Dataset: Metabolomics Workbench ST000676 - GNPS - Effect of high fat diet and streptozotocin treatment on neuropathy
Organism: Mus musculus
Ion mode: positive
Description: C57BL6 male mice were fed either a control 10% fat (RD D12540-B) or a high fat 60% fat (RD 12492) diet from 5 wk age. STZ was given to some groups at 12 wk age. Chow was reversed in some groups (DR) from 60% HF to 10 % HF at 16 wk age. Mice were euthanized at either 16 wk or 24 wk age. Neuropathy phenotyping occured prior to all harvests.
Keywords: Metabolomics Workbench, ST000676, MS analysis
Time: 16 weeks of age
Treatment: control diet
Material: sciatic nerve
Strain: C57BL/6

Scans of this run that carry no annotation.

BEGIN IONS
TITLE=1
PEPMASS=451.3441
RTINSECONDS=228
59.063 256
60.064 41
60.084 33
173.076 58
330.895 12
362.346 12
391.339 10
392.281 25
433.424 20
451.347 999
END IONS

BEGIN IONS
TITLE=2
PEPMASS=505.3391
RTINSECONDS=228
59.063 98
89.061 86
133.088 161
177.109 157
392.292 87
487.391 58
488.301 214
488.359 176
496.874 736
505.336 999
END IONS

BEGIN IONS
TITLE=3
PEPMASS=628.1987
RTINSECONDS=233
223.063 205
266.999 149
281.051 141
341.017 146
355.071 718
371.100 999
429.090 129
445.120 287
593.156 76
628.193 796
END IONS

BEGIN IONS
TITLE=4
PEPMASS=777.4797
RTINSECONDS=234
179.106 78
219.175 370
468.218 77
524.274 207
630.317 60
648.330 327
686.382 60
704.393 186
742.446 74
777.480 999
END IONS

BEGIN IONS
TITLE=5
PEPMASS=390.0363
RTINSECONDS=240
129.051 294
133.084 298
149.025 349
167.032 453
349.070 759
355.217 417
355.288 783
372.322 356
373.321 999
373.341 303
END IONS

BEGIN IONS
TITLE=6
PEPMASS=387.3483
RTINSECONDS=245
57.075 48
59.063 65
85.067 200
173.127 103
301.142 170
320.295 94
327.080 250
369.337 999
370.346 70
370.359 121
END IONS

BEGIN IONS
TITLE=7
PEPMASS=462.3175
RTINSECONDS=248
59.062 280
71.063 52
147.071 41
277.129 50
341.017 182
427.264 55
429.082 120
445.116 249
445.354 45
462.318 999
END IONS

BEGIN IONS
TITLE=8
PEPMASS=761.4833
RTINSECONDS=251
179.105 21
184.072 68
219.173 517
688.376 19
688.404 12
744.445 58
761.479 999
END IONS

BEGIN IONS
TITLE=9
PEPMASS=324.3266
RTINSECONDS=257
86.098 19
149.024 394
156.140 8
201.053 10
205.084 152
279.095 21
279.161 296
307.258 10
324.325 999
END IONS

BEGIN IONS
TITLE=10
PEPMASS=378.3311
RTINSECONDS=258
83.086 14
100.113 165
256.963 27
256.973 21
257.955 13
261.045 10
269.265 12
343.254 9
361.304 25
378.332 999
END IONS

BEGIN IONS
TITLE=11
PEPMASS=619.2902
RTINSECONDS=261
117.010 20
361.155 16
417.226 11
507.159 12
533.229 22
560.310 10
563.232 32
589.280 121
617.334 14
619.293 999
END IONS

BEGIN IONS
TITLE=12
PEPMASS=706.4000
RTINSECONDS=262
88.114 169
184.072 326
316.186 51
413.266 60
428.283 95
521.280 44
565.473 59
591.534 67
603.304 68
706.397 999
END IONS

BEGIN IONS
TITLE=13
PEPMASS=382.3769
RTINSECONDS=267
59.064 58
102.132 47
103.131 29
104.072 41
308.296 41
308.304 31
347.267 32
365.340 177
365.362 86
382.374 999
END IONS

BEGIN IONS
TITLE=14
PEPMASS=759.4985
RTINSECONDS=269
177.127 162
184.077 162
219.175 999
266.983 198
519.382 30
605.526 33
605.549 66
605.568 44
742.458 130
742.491 200
END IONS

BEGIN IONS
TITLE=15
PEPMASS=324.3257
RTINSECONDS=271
86.097 15
149.023 317
205.085 129
279.094 12
279.158 287
324.324 999
END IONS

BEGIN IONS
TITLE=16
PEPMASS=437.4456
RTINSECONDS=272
88.114 221
149.024 627
150.026 270
217.056 128
261.041 313
377.126 713
377.292 223
391.284 139
392.284 999
437.452 234
END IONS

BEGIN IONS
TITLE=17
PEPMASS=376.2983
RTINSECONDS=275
111.116 15
121.101 8
267.263 34
267.276 34
291.193 12
334.308 13
338.332 19
341.307 255
359.311 148
376.295 999
END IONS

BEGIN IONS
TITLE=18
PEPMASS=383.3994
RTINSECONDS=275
121.098 31
157.104 45
163.150 24
229.149 42
301.141 999
309.308 33
323.217 56
338.340 81
341.315 29
383.396 510
END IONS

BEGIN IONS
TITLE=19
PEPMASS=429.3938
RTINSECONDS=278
67.057 50
109.102 447
127.111 73
180.997 30
267.265 33
383.330 54
393.370 428
411.381 999
429.389 215
END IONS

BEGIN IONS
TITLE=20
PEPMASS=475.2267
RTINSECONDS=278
147.020 64
148.023 38
307.036 27
335.176 36
362.093 37
363.100 58
417.157 122
418.160 299
419.164 999
475.227 783
END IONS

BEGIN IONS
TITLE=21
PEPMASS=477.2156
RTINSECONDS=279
213.163 31
215.142 83
223.051 137
271.204 152
279.114 238
305.031 138
335.176 506
361.096 344
417.157 999
477.215 70
END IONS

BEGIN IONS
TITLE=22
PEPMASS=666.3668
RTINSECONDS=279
335.176 17
433.153 19
453.121 22
509.183 102
565.246 82
621.309 844
666.366 999
END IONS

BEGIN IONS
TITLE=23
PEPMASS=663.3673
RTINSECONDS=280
59.064 33
215.139 17
509.166 20
509.182 48
603.167 17
605.328 83
621.302 80
622.293 17
622.320 45
663.364 999
END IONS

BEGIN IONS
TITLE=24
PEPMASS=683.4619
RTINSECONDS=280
336.182 27
509.178 30
510.187 101
511.187 176
566.246 71
567.253 156
621.312 43
622.309 208
623.314 999
683.457 339
END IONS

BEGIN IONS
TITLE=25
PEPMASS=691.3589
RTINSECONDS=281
71.062 90
301.141 224
413.265 564
576.506 32
691.361 999
END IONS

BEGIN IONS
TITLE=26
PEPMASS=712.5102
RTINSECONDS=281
88.114 236
89.117 90
569.452 47
621.313 139
644.277 116
644.305 66
677.538 51
694.349 241
694.456 86
712.511 999
END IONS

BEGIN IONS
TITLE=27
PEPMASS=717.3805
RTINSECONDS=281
97.078 272
184.072 37
602.501 13
602.527 43
622.304 13
643.303 18
659.257 27
699.574 14
700.393 19
717.376 999
END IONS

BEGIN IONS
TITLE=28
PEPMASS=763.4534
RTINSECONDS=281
143.119 218
143.154 999
184.071 111
311.259 53
578.530 58
643.292 177
703.286 339
703.313 190
722.247 49
763.445 800
END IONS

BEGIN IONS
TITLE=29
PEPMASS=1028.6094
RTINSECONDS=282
391.284 27
509.184 40
565.244 87
621.309 999
638.335 374
1028.609 148
END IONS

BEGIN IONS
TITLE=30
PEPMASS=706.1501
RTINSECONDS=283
86.072 686
184.075 611
343.013 185
357.063 473
359.060 237
373.106 193
447.133 212
645.317 318
646.299 999
646.313 318
END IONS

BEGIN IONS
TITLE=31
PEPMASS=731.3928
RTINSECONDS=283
111.092 506
184.072 110
339.285 16
340.295 29
590.572 13
621.316 26
643.284 13
645.292 18
646.285 18
731.388 999
END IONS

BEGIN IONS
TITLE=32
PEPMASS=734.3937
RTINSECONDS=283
114.092 41
184.072 171
509.183 41
565.246 30
619.321 28
621.305 999
674.234 23
734.392 942
END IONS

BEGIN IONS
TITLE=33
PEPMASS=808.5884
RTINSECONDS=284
335.236 51
353.247 268
371.257 318
389.267 288
621.308 31
629.511 112
773.545 650
791.276 36
791.560 81
808.585 999
END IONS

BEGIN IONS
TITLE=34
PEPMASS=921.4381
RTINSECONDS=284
301.139 165
643.291 999
921.438 756
END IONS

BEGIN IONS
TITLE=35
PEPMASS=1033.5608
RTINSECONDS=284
413.265 374
643.289 698
1033.565 999
END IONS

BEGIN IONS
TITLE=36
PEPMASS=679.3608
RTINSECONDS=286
59.063 228
509.185 21
565.248 14
621.308 100
677.196 27
679.361 999
END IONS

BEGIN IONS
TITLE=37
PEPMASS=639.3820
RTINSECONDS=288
335.177 82
336.180 97
453.121 77
454.125 104
509.183 182
510.186 265
565.246 110
566.249 362
621.309 106
622.311 999
END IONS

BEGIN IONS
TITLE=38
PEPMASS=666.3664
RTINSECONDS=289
335.176 24
433.154 23
453.122 27
509.184 116
565.244 104
621.308 999
666.365 941
END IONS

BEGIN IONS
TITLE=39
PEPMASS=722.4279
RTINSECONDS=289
101.108 11
102.129 237
509.184 25
565.245 24
621.308 401
720.122 9
722.425 999
END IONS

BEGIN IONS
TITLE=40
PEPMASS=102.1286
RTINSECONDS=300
58.067 24
60.047 999
60.083 251
84.081 25
102.128 918
END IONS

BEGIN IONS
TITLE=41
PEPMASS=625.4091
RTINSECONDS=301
59.065 27
105.070 97
113.102 6
119.091 15
411.363 27
519.326 28
625.408 999
END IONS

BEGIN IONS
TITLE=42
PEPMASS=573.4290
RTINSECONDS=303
149.072 24
149.078 29
183.124 26
366.342 151
443.369 999
555.415 487
573.428 480
END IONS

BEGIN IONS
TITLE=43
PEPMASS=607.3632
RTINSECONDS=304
59.063 85
184.072 30
301.138 17
329.133 11
352.251 22
413.259 12
529.888 9
590.467 30
590.489 34
607.359 999
END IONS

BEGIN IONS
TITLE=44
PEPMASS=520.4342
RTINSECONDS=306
88.113 529
95.087 11
102.128 68
129.100 19
177.113 22
386.308 66
502.356 38
503.310 164
520.434 999
END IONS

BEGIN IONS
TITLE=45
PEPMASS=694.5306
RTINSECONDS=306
59.061 26
74.099 73
301.138 89
413.266 80
414.278 70
415.260 45
415.278 30
416.290 30
577.555 47
579.529 999
END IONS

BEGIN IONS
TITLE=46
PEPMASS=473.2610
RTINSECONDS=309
59.062 231
165.029 31
301.137 144
305.032 70
361.093 91
413.263 999
415.294 29
417.149 426
417.195 29
456.362 85
END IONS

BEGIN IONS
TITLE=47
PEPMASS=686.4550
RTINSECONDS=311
113.132 38
149.023 373
167.033 62
205.083 104
261.145 45
279.157 338
391.284 999
408.318 37
645.303 66
686.462 94
END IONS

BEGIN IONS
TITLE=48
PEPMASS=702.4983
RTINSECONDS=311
184.073 132
219.174 64
419.259 16
522.520 79
540.532 124
573.479 82
644.282 21
646.378 14
685.480 42
702.503 999
END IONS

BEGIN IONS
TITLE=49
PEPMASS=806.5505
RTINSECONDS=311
184.071 139
262.250 128
528.507 121
546.516 159
621.469 61
708.575 736
726.518 64
726.572 205
726.602 71
806.555 999
END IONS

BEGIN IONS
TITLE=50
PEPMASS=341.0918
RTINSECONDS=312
88.112 32
152.062 141
165.068 22
209.090 24
214.955 25
229.030 38
229.045 38
324.148 61
326.231 15
341.091 999
END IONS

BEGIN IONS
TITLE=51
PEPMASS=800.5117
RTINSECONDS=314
285.240 364
313.273 395
391.282 418
392.283 890
393.288 406
523.476 999
541.494 266
685.609 386
720.565 831
741.449 306
END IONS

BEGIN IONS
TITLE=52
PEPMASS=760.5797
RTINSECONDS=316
184.072 125
575.501 999
619.470 38
760.578 963
END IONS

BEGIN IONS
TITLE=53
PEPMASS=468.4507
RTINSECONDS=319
59.063 189
89.061 72
177.109 57
283.171 271
433.399 239
451.298 41
451.349 219
451.408 214
451.440 102
468.455 999
END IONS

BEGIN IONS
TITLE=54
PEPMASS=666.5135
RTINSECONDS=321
184.072 38
590.449 31
608.462 999
621.339 598
649.342 20
666.521 208
END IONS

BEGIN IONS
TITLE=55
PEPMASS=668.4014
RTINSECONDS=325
159.079 85
215.141 47
231.078 48
253.120 77
539.252 81
595.313 315
610.470 72
623.351 88
651.380 999
668.410 380
END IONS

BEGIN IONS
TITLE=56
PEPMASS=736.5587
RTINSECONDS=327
184.072 140
595.468 120
678.503 999
END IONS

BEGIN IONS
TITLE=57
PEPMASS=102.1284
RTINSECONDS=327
58.068 21
60.047 999
60.083 191
102.128 618
END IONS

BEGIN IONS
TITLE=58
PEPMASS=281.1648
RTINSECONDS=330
121.028 43
122.030 39
149.022 649
150.027 801
151.028 999
206.090 79
207.092 158
281.164 213
END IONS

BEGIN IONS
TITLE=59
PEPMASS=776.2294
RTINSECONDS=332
281.052 97
297.084 41
341.014 70
355.069 226
371.100 259
429.085 149
445.119 154
503.104 84
741.190 113
776.227 999
END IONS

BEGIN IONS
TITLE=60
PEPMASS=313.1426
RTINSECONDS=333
59.067 35
91.054 999
149.023 847
205.087 241
212.091 37
239.067 36
271.939 63
278.177 34
296.225 35
313.146 549
END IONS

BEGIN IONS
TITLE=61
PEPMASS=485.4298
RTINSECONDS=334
59.063 223
59.087 8
88.113 6
256.259 63
279.159 11
425.347 27
432.426 62
467.288 29
485.427 999
END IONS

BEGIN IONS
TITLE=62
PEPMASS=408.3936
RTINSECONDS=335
71.087 27
113.131 39
149.023 999
167.034 130
261.143 50
279.159 106
320.290 57
391.282 913
391.367 51
408.390 302
END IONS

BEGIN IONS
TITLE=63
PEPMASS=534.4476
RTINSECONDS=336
88.113 654
239.135 67
244.180 51
297.172 37
397.039 87
475.378 190
517.325 49
517.354 222
517.389 99
534.441 999
END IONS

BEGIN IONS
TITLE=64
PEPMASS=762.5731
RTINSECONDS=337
184.072 136
577.511 96
621.487 190
704.521 752
762.582 999
END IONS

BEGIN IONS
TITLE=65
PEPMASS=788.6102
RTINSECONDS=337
184.072 135
590.493 18
601.512 75
602.521 124
603.528 702
647.488 63
730.530 92
770.547 42
770.574 30
788.613 999
END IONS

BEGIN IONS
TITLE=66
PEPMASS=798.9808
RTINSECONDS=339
149.025 182
167.037 80
184.077 91
279.160 86
391.284 686
613.515 999
614.514 272
615.495 128
618.608 90
780.621 87
END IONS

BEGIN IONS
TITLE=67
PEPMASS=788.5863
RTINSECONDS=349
184.073 31
352.283 20
603.533 999
730.538 157
END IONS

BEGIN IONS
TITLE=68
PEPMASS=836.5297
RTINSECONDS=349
651.532 999
695.502 105
836.540 599
END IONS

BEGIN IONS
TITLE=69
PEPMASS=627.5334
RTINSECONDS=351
203.178 17
267.268 7
269.224 9
341.305 169
395.315 11
420.381 26
497.413 164
609.464 74
625.534 12
627.532 999
END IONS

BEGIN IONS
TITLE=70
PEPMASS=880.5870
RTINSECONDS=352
184.073 37
603.533 999
863.560 192
880.583 568
END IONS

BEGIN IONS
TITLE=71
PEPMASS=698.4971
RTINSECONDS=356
119.085 113
264.266 127
267.266 76
282.281 95
413.322 237
518.498 137
529.389 323
547.399 587
680.544 214
681.467 999
END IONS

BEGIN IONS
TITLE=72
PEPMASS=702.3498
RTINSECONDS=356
184.073 999
185.078 135
282.277 72
339.276 42
428.292 95
446.304 59
576.499 242
684.535 107
685.450 140
685.566 100
END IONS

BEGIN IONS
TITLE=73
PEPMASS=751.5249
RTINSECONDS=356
184.073 758
185.074 94
287.237 42
339.285 155
610.464 53
610.494 102
623.520 36
625.517 999
733.566 39
733.592 44
END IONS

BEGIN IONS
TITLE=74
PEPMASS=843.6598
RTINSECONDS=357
59.063 37
184.074 154
652.561 20
654.560 31
700.541 20
756.552 172
785.559 39
785.591 91
840.997 20
843.659 999
END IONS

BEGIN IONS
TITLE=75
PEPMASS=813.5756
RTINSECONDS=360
341.306 114
342.310 105
627.535 267
628.537 999
END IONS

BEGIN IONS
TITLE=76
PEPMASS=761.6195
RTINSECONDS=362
184.072 999
185.076 118
575.504 70
576.503 690
577.519 44
604.536 143
620.531 278
649.511 55
703.573 945
759.156 29
END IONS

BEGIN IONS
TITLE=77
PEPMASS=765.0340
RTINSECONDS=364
184.072 100
337.273 127
338.277 27
579.523 26
603.532 20
623.501 999
624.505 676
706.535 393
707.538 211
765.026 60
END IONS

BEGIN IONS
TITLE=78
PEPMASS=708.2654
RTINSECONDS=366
86.097 20
125.000 42
184.073 999
185.076 357
186.077 133
706.285 44
END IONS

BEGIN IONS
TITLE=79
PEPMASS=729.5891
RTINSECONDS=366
125.000 18
146.981 15
184.073 527
524.473 27
546.456 58
669.444 11
670.449 106
711.576 55
727.261 36
729.583 999
END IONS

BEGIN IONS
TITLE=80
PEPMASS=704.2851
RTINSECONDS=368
124.998 28
184.073 999
185.078 93
282.278 34
562.490 27
686.564 35
END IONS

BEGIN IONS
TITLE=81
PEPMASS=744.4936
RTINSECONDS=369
184.073 999
285.241 387
311.258 346
337.274 365
547.472 880
564.530 84
565.484 305
603.533 107
685.416 362
726.573 414
END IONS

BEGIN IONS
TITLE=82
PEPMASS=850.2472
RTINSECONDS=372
281.051 65
341.014 85
355.071 275
371.101 238
429.088 131
445.122 155
665.548 131
732.554 168
815.218 141
850.249 999
END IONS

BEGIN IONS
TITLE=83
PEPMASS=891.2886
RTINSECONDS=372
613.554 376
614.557 999
705.576 255
706.584 994
806.564 51
831.514 30
833.581 54
873.586 72
874.588 458
891.292 109
END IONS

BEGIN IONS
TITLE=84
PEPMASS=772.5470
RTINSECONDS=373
336.288 77
339.290 461
385.273 126
388.261 53
434.266 37
506.287 21
587.539 46
629.540 26
631.509 41
772.542 999
END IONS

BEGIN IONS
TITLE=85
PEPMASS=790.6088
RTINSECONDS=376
184.073 142
603.528 48
604.536 63
605.542 383
649.519 264
732.554 999
END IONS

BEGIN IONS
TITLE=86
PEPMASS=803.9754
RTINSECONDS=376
184.072 570
604.544 270
605.607 247
618.555 999
618.593 127
619.547 112
688.629 184
782.566 98
782.593 133
784.585 126
END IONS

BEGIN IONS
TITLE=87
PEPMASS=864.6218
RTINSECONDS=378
184.073 94
679.564 355
806.568 999
END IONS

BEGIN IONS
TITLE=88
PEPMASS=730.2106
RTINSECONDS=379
125.000 29
184.073 999
185.076 59
308.293 96
310.310 68
549.536 25
588.505 26
711.582 74
711.623 26
712.580 173
END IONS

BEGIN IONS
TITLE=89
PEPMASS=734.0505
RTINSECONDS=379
125.000 47
184.073 999
185.076 201
731.218 25
END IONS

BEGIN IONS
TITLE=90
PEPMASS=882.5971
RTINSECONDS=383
184.072 79
605.552 187
655.581 13
697.520 28
782.566 101
782.618 11
802.648 13
865.564 12
865.592 14
882.591 999
END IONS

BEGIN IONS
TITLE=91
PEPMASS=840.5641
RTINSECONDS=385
184.073 39
655.565 999
699.534 569
782.570 370
840.565 897
END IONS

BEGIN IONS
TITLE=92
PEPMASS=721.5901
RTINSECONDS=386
184.073 999
185.076 199
285.242 128
286.246 92
313.274 128
314.277 113
523.471 86
524.475 394
542.485 120
719.260 39
END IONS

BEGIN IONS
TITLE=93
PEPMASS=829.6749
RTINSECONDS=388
184.073 158
605.550 29
631.624 21
644.562 23
649.634 44
667.643 36
742.474 85
770.477 29
811.666 27
829.677 999
END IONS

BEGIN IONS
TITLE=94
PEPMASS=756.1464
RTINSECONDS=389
184.073 999
558.520 207
558.546 125
572.470 208
576.546 254
599.501 247
600.511 117
614.543 99
738.558 141
738.591 905
END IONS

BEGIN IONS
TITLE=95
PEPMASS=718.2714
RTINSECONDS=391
184.073 568
185.076 45
575.500 102
576.505 400
577.503 999
603.528 33
END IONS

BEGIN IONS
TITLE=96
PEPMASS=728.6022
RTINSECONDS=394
264.266 38
282.279 27
284.295 27
530.532 25
547.526 22
548.537 579
566.548 838
587.512 27
710.589 52
728.597 999
END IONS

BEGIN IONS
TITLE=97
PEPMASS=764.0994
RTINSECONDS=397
184.075 999
548.528 147
578.513 346
579.525 202
623.509 490
706.543 407
728.598 810
746.601 312
747.655 155
764.098 145
END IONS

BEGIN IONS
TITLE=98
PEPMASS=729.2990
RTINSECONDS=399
184.077 169
264.268 461
265.277 297
531.533 269
548.535 367
549.549 330
566.544 147
567.544 442
710.590 256
711.592 999
END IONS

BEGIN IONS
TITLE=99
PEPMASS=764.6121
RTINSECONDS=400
184.073 126
186.080 11
579.532 77
623.501 247
705.481 10
706.536 40
721.471 16
729.597 11
747.609 10
764.607 999
END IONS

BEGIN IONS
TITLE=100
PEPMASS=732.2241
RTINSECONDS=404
124.999 30
184.073 999
185.075 54
590.520 32
591.524 28
713.592 24
714.595 20
END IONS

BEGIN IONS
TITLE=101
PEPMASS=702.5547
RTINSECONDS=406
311.259 721
312.263 999
313.265 588
314.275 118
340.291 94
390.275 289
391.282 535
392.285 397
560.503 96
561.517 817
END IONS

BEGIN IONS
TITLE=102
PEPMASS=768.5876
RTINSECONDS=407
184.073 159
627.532 426
760.581 179
768.582 999
END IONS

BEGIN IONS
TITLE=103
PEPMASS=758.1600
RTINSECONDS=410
125.000 27
184.074 999
185.078 39
739.611 30
740.609 41
755.608 57
756.207 21
END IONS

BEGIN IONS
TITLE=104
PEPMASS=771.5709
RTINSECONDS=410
184.073 298
262.253 73
573.542 256
591.553 328
599.503 60
630.543 109
723.496 111
753.603 999
760.581 784
761.583 75
END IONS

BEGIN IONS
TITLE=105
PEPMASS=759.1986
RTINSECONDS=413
184.072 999
185.076 103
577.514 36
578.541 67
605.553 45
734.567 32
740.599 69
741.605 73
756.571 34
757.555 43
END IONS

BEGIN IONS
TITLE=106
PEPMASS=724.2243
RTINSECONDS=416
339.292 32
361.269 32
361.279 192
364.253 231
575.655 42
577.517 999
583.509 125
718.519 23
END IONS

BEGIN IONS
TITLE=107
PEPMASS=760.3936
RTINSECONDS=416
86.097 39
125.000 92
184.072 999
184.855 37
184.961 70
185.167 38
496.337 79
504.343 34
577.517 37
758.159 207
END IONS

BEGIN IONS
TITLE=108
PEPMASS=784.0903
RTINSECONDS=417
146.983 30
184.073 999
185.076 40
578.514 92
599.498 29
600.500 184
724.489 217
725.503 44
765.605 30
765.631 39
END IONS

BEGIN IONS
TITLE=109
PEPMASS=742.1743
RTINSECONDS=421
184.070 220
544.535 189
562.554 667
601.500 698
601.534 595
603.535 285
627.539 999
724.571 94
724.600 561
724.626 454
END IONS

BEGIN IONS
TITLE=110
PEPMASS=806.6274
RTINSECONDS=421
184.072 815
262.251 168
311.234 102
609.527 103
626.585 574
627.535 243
644.595 226
651.540 230
748.573 238
788.638 999
END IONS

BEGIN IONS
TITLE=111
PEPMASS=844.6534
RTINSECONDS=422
184.074 27
659.596 999
786.602 234
END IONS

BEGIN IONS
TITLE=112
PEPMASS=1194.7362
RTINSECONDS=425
1087.331 75
1120.363 325
1120.690 129
1139.360 73
1173.251 93
1177.706 86
1183.380 999
1183.716 342
1184.049 82
1189.060 112
END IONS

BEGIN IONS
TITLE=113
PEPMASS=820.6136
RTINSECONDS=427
184.073 106
633.581 25
634.582 33
635.587 179
679.568 226
761.594 10
762.584 132
820.613 999
END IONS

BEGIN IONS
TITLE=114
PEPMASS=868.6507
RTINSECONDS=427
184.073 67
397.369 25
683.596 999
810.602 652
END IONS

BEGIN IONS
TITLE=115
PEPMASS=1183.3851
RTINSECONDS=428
289.149 95
937.119 109
993.652 60
1050.187 117
1087.331 111
1120.357 411
1120.680 136
1173.258 136
1177.723 134
1183.385 999
END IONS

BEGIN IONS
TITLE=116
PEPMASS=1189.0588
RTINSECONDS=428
1050.202 70
1087.354 56
1120.364 264
1120.695 76
1139.363 61
1177.709 79
1183.378 999
1183.714 225
1184.051 60
1189.069 105
END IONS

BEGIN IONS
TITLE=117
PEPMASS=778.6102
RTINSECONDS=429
184.074 91
385.274 147
386.277 287
387.280 257
389.305 999
390.277 471
392.292 116
393.296 149
637.552 804
720.580 92
END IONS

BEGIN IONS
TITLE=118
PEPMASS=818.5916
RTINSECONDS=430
184.073 130
633.581 612
760.583 233
818.600 999
END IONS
